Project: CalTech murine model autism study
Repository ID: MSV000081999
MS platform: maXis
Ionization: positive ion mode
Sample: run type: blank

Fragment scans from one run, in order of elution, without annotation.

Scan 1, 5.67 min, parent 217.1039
above 33% of base peak: 217.103. 8-33%: 84.958	98.971	116.002	116.987	140.004	141.070	174.961	177.004	189.084	194.015. below 8%: 151.979	176.024	192.044	192.978	194.983	199.202	210.064.

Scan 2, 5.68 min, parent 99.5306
above 33% of base peak: 77.997	79.016	87.003	88.024	96.011	97.013	97.989.

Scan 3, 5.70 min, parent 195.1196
above 33% of base peak: 195.117. 8-33%: 89.061	133.088	135.040	155.977	179.090. below 8%: 97.990	117.068	139.051	141.040	155.105	168.978	170.947	171.992	172.942	173.021	191.022	192.016.

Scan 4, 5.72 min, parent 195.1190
above 33% of base peak: 99.990	135.043. 8-33%: 107.073	125.036	126.971	132.958	133.045	154.979	155.976	161.134	163.011	168.007	173.989	176.968	181.117	185.018	185.988	191.017.

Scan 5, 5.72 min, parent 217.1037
above 33% of base peak: 217.103. 8-33%: 98.974	133.956	142.005	156.972	158.081	162.989	163.110	173.992	176.022	177.050	195.948	199.136	200.143	201.114	201.141	210.983	215.098.

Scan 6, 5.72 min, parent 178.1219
above 33% of base peak: 178.120. 8-33%: 97.989	119.047. below 8%: 119.029	133.032	134.997	151.074	158.971.

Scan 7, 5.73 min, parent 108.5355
above 33% of base peak: 86.005	87.003	88.023	96.008	97.938. 8-33%: 95.009	104.037	107.024.

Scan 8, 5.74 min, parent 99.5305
above 33% of base peak: 87.004	97.007. 8-33%: 75.024	79.017	82.061	88.017	89.014	96.006.

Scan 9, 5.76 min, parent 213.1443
above 33% of base peak: 213.145. 8-33%: 125.985	189.986	195.120. below 8%: 89.061	121.062	124.044	129.091	132.955	143.999	150.966	171.118	171.971	173.986	177.005	180.139	187.121	194.981.

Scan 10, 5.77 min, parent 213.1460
above 33% of base peak: 195.121	213.144. 8-33%: 108.958	117.067	124.976	125.985	131.932	149.943	152.027	158.875	159.984	171.108	184.827	191.969	191.997	196.124	201.072	202.034.

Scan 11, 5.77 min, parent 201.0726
above 33% of base peak: 116.985	183.148	201.071. 8-33%: 98.975	134.995	145.025	157.137	158.024	171.089	177.055	182.994	183.101	187.002	194.999	195.022. below 8%: 126.976	143.984	182.962.

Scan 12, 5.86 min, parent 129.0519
above 33% of base peak: 129.053. 8-33%: 84.049	86.064	86.946	126.034. below 8%: 111.079	112.004.

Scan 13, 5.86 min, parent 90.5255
above 33% of base peak: 79.018	88.023. 8-33%: 76.515	79.519	87.004	88.523	90.525. below 8%: 79.120	80.383	87.505.

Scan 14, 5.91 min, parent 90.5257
above 33% of base peak: 79.017	88.023. 8-33%: 87.005	88.065. below 8%: 86.026.

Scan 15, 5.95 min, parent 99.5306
above 33% of base peak: 77.996	79.018	86.002	87.002	88.022	89.001	96.009	97.007	98.021. 8-33%: 80.009.

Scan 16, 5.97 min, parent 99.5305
above 33% of base peak: 87.003	88.023	96.014. 8-33%: 78.000	89.011	97.031.

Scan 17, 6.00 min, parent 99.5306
above 33% of base peak: 79.020	87.004	96.009. 8-33%: 83.081	97.020.

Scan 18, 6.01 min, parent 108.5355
above 33% of base peak: 77.999	86.006	87.005	95.012	96.004	104.037. 8-33%: 79.055	88.951.

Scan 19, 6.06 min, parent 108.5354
above 33% of base peak: 86.004	87.004	96.010	98.065.

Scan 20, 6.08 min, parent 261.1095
above 33% of base peak: 116.984	124.035	152.008	158.998	159.080	164.979	213.030	221.115	237.924	242.992	243.052. 8-33%: 98.975	147.074	197.014	214.214	235.996.

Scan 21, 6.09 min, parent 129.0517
above 33% of base peak: 129.052. 8-33%: 86.058	87.956	100.073	100.994	127.035. below 8%: 75.978	101.924.

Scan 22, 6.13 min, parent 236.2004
above 33% of base peak: 236.203. 8-33%: 133.101	214.094. below 8%: 99.077	101.004	101.058	114.046	124.016	133.083	149.134	181.038	181.939	196.081	203.050	214.935	217.125	218.182	232.994.

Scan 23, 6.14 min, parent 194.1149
above 33% of base peak: 194.116. 8-33%: 87.047	89.059	133.082	135.045	135.079	141.001	152.961	169.038	170.985	171.096	179.089	183.037	183.111. below 8%: 119.083	142.976	151.072	183.016.

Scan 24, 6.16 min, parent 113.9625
above 33% of base peak: 113.964. 8-33%: 90.023	90.947. below 8%: 82.020	92.858	100.945	111.016.

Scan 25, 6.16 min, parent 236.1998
above 33% of base peak: 236.200. 8-33%: 90.972	92.946	107.082	118.000	131.083	133.103	136.973	163.026	177.088	187.001	191.131	195.982	203.129	207.048	210.002	219.211	220.177.

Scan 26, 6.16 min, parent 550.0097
above 33% of base peak: 526.995. 8-33%: 115.959	120.079	252.164	323.061	344.116	377.032	379.093	435.972	480.948	497.069	510.533	522.228	524.309	527.506	528.004	531.502	532.503.

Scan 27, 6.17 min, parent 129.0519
above 33% of base peak: 129.051. 8-33%: 107.951	117.933	117.979.

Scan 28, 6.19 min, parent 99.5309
above 33% of base peak: 87.004	88.002	96.011. 8-33%: 89.021	97.028	98.017.

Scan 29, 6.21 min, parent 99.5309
above 33% of base peak: 87.004	88.023	96.011. 8-33%: 86.980	88.009	90.008	90.060	97.029. below 8%: 90.947.

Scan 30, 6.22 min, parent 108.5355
above 33% of base peak: 87.005	90.061	98.005	107.019.

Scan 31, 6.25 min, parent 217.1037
above 33% of base peak: 217.105. 8-33%: 116.985	131.972	182.955. below 8%: 97.988	109.026	115.056	134.998	146.996	173.984	174.956	174.985	175.964	176.032	193.980	195.015	195.063	199.119.

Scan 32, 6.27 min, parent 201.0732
above 33% of base peak: 201.073. 8-33%: 98.971	134.997	140.066	147.013	149.044	150.991	156.034	158.013	158.965	158.997	165.128	167.148	177.002	183.149	184.151	189.115	192.035.

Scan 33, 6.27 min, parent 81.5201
above 33% of base peak: 76.514	79.017. 8-33%: 76.283	79.521.

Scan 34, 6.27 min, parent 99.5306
above 33% of base peak: 77.999	79.018	86.991	88.023	90.946	96.009	97.007. 8-33%: 83.996	97.991	98.007.

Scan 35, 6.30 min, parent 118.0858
above 33% of base peak: 118.084. 8-33%: 76.927. below 8%: 98.974.

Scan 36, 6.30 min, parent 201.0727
above 33% of base peak: 201.071. 8-33%: 98.975	100.995	116.984	140.000	155.076	155.971	158.993	166.056	173.092	176.023	183.151	195.018. below 8%: 134.996	160.963	167.064	177.002	185.113.

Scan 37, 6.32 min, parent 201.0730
above 33% of base peak: 177.011	201.073. 8-33%: 87.027	89.059	95.084	98.974	116.985	122.108	134.998	135.023	158.962	176.022	178.970	183.148	186.081	187.982	188.125	195.017.

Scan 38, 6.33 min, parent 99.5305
above 33% of base peak: 79.017	87.005	88.023	89.010	90.954	96.010. 8-33%: 78.997	97.009.

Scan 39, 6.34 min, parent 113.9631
above 33% of base peak: 90.945	113.962. 8-33%: 90.017	100.079	110.976. below 8%: 100.021.

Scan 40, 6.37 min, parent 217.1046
above 33% of base peak: 217.105. 8-33%: 106.028	159.004	159.087	169.016	189.141	194.986	195.023	195.067	199.041. below 8%: 97.063	128.038	140.002	149.023	163.110	175.043	180.948	188.071.

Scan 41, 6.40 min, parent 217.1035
above 33% of base peak: 217.106. 8-33%: 172.985	181.001. below 8%: 98.102	126.973	149.013	157.122	160.099	166.980	173.986	174.995	175.912	177.001	191.991	193.977	194.001	195.995	203.140.

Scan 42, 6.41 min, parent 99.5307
above 33% of base peak: 87.003	88.026	88.999	97.013. 8-33%: 91.023.

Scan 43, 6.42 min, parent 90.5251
above 33% of base peak: 79.017	88.022. 8-33%: 86.018	87.004	89.000	89.022. below 8%: 87.976	88.092.

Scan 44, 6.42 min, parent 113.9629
above 33% of base peak: 90.947	113.963. 8-33%: 90.016	100.028	100.941. below 8%: 108.956.

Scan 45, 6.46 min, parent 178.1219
above 33% of base peak: 178.120. 8-33%: 98.973	131.080	132.098	149.074	153.937	155.973. below 8%: 148.029	158.152.

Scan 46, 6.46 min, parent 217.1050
above 33% of base peak: 217.105. 8-33%: 74.930	129.070	135.007	146.994	156.034	164.060	173.063	175.110	177.012	195.009	202.996. below 8%: 82.942	121.098	133.927	134.962	173.987	192.999.

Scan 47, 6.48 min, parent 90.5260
above 33% of base peak: 87.005	88.023. 8-33%: 79.019.

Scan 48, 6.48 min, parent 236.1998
above 33% of base peak: 236.200. 8-33%: 98.975	128.966	132.947	133.098	143.002	155.969	158.014	160.993	167.001	167.112	175.114	175.139	176.054	178.056	178.124	198.989	229.996.

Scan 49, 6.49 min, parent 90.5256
above 33% of base peak: 79.019	88.023. 8-33%: 77.998	89.016. below 8%: 87.002.

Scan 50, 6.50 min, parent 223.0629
above 33% of base peak: 207.032	223.063. 8-33%: 117.071	139.998	181.005	191.002	209.011. below 8%: 89.056	97.992	111.091	113.957	116.976	144.053	150.136	170.995	176.971	179.015	210.021.

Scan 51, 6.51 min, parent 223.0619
above 33% of base peak: 135.040	200.994	207.030	208.033	209.011. 8-33%: 83.088	116.998	125.096	132.957	133.098	140.959	158.974	190.059	190.994	193.083	202.008	210.011	212.104.

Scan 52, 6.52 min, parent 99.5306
above 33% of base peak: 87.003	88.021. 8-33%: 79.018	89.002	90.947	96.007	97.007. below 8%: 77.931	95.920.

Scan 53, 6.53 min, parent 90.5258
above 33% of base peak: 87.003	88.022. 8-33%: 79.005	79.018	89.023. below 8%: 86.017.

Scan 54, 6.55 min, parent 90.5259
above 33% of base peak: 88.023. 8-33%: 79.018. below 8%: 77.014	84.015	87.004.

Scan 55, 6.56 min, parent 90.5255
above 33% of base peak: 79.017	88.023. 8-33%: 87.004. below 8%: 78.000	89.020.

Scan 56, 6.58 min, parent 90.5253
above 33% of base peak: 79.021	88.022. 8-33%: 79.047	87.005. below 8%: 75.009.

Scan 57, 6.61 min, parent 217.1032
above 33% of base peak: 217.103. 8-33%: 117.073	158.012	174.968	176.951	177.008	186.114. below 8%: 116.980	132.058	153.960	153.975	172.948	173.988	176.028	189.010	192.981	193.000	199.146.

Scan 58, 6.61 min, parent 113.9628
above 33% of base peak: 113.961. 8-33%: 89.949	90.946	91.019	91.997	94.128.

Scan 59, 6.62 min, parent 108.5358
above 33% of base peak: 87.004	96.007	98.014. 8-33%: 86.005	88.004	88.021	99.949.

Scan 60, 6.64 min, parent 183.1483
above 33% of base peak: 156.139	183.145. 8-33%: 101.045	116.006	120.081	123.114	124.026	135.009	141.954	147.102	158.983	159.966	161.060	171.073	172.014	177.024	180.118	180.987.

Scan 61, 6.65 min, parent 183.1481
above 33% of base peak: 141.961	156.137	183.147. 8-33%: 97.969	106.071	125.031	131.975	137.033	141.023	147.064	150.068	155.970	159.964	160.968	161.098	171.048	176.224	176.984.

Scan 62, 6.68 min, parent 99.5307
above 33% of base peak: 79.019	87.004	97.010	97.026	98.017. 8-33%: 82.062	88.003	90.947	91.018	95.009	96.009.

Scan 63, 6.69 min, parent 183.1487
above 33% of base peak: 156.137	159.968. 8-33%: 141.957	156.023	158.017	158.973	160.997	165.112	167.018	183.148. below 8%: 75.024	96.936	137.136	148.070	157.136	170.062	176.979	177.015.

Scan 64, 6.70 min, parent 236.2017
above 33% of base peak: 236.200. 8-33%: 178.954	195.025. below 8%: 99.985	105.070	108.081	116.981	150.129	179.083	191.947	194.979	196.997	204.070	212.997	214.962	215.101	219.176	228.903.

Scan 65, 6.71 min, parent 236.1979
above 33% of base peak: 105.067	125.033	146.060	147.119	175.034	178.131	181.040	189.040	190.047	190.079	194.945	194.981	207.053	224.970	225.754	225.989	227.060	233.068.

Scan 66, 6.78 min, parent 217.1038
above 33% of base peak: 217.103. 8-33%: 98.975	181.027	194.997. below 8%: 139.988	140.005	169.953	173.098	174.953	176.022	177.014	181.005	192.954	193.004	194.023	195.097	201.015	210.811.

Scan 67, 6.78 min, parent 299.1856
above 33% of base peak: 299.183. 8-33%: 153.955	155.149	164.947	167.041	179.103	185.087	186.933	239.151	242.148	244.046	258.247	259.088	281.093	283.180	283.241	297.157	297.177.

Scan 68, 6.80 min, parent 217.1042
above 33% of base peak: 217.105. 8-33%: 148.972. below 8%: 113.057	113.872	114.014	135.920	136.929	139.998	147.111	159.018	168.977	174.081	174.957	175.953	177.012	191.076	199.036	201.147.

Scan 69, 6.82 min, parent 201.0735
above 33% of base peak: 201.071. 8-33%: 98.972	118.941	133.935	158.995	159.966	177.011	177.953	183.069	183.149	184.139. below 8%: 84.081	115.957	116.982	134.994	136.085	176.024	186.992.

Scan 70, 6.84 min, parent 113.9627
above 33% of base peak: 113.964. 8-33%: 83.059	83.975	90.947	91.023	99.025	100.944.

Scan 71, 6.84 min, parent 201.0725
above 33% of base peak: 195.020	201.072. 8-33%: 106.073	112.992	118.994	126.043	130.129	137.105	139.055	140.002	148.976	154.093	156.116	157.986	176.023	176.981	177.006	199.168.

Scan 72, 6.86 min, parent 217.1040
above 33% of base peak: 217.103. 8-33%: 151.982	170.114	173.966	177.943	193.080	200.093	206.112. below 8%: 124.119	151.935	157.122	157.979	175.095	177.015	181.005	193.001	193.920.

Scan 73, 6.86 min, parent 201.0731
above 33% of base peak: 201.074. 8-33%: 102.092	116.074	117.985	143.054	158.969	159.000	160.983	164.927	177.011	183.148	190.076	195.020. below 8%: 98.974	134.997	165.088	195.061	195.963.

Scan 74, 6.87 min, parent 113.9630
above 33% of base peak: 113.962. 8-33%: 90.944	91.021	94.079	100.942	103.036. below 8%: 91.067.
